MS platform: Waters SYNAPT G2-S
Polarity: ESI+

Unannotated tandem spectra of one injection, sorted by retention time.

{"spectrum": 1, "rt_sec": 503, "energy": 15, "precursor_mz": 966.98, "peak_mz": [120.08, 813.02, 824.74, 834.32, 847.57, 901.64, 962.89, 963.68, 965.21, 967.26], "y": [485, 465, 406, 454, 561, 406, 1000, 490, 937, 420]}

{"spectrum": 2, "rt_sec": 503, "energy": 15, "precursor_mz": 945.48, "peak_mz": [856.03, 877.19, 907.43, 918.16, 920.54, 926.14, 935.53, 941.67, 942.51, 943.76], "y": [859, 658, 602, 599, 551, 523, 610, 710, 583, 1000]}

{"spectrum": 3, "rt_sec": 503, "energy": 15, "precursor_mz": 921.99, "peak_mz": [129.10, 828.77, 835.03, 861.73, 887.92, 893.12, 898.94, 910.91, 911.22, 914.14], "y": [702, 744, 652, 689, 907, 768, 1000, 957, 942, 857]}

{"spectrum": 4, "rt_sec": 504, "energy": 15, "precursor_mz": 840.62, "peak_mz": [84.08, 86.10, 120.08, 129.10, 136.07, 791.85, 814.43, 825.51, 829.58, 836.82], "y": [652, 667, 851, 966, 1000, 647, 966, 666, 680, 913]}

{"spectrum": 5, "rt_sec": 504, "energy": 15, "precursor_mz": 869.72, "peak_mz": [84.08, 86.10, 120.08, 129.10, 136.08, 692.22, 819.59, 822.54, 831.67, 854.85], "y": [773, 964, 857, 814, 787, 851, 1000, 884, 873, 820]}

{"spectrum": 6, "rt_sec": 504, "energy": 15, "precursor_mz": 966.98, "peak_mz": [167.29, 724.89, 894.23, 934.85, 941.54, 958.87, 961.57, 963.15, 963.53, 963.96], "y": [1000, 476, 536, 573, 472, 474, 475, 562, 928, 544]}

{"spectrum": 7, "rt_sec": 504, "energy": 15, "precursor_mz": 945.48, "peak_mz": [120.08, 650.21, 790.53, 804.95, 924.30, 930.33, 935.23, 937.39, 939.69, 940.50], "y": [631, 620, 967, 683, 940, 746, 853, 723, 632, 1000]}

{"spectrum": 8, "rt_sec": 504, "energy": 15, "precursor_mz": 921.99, "peak_mz": [120.08, 704.88, 850.70, 878.47, 895.69, 903.07, 906.70, 909.87, 922.19, 922.32], "y": [605, 623, 560, 856, 522, 1000, 653, 521, 525, 555]}

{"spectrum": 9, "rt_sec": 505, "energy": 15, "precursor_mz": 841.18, "peak_mz": [55.70, 66.26, 80.83, 82.66, 86.10, 96.97, 115.71, 773.30, 787.50, 807.34], "y": [805, 868, 816, 866, 856, 847, 1000, 812, 866, 799]}

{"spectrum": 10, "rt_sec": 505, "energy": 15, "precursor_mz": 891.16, "peak_mz": [86.10, 119.12, 129.10, 129.79, 136.07, 784.80, 806.79, 863.15, 876.45, 890.85], "y": [707, 649, 825, 520, 693, 739, 514, 701, 542, 1000]}

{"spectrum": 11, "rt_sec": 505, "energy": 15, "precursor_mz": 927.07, "peak_mz": [770.12, 780.91, 813.70, 868.19, 876.82, 885.40, 896.26, 902.55, 902.91, 905.85], "y": [713, 488, 685, 852, 487, 639, 605, 548, 679, 1000]}

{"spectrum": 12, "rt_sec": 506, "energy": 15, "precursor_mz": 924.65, "peak_mz": [103.68, 782.58, 802.38, 820.43, 828.63, 887.38, 888.67, 903.25, 921.19, 924.26], "y": [711, 556, 617, 562, 773, 815, 595, 550, 1000, 641]}
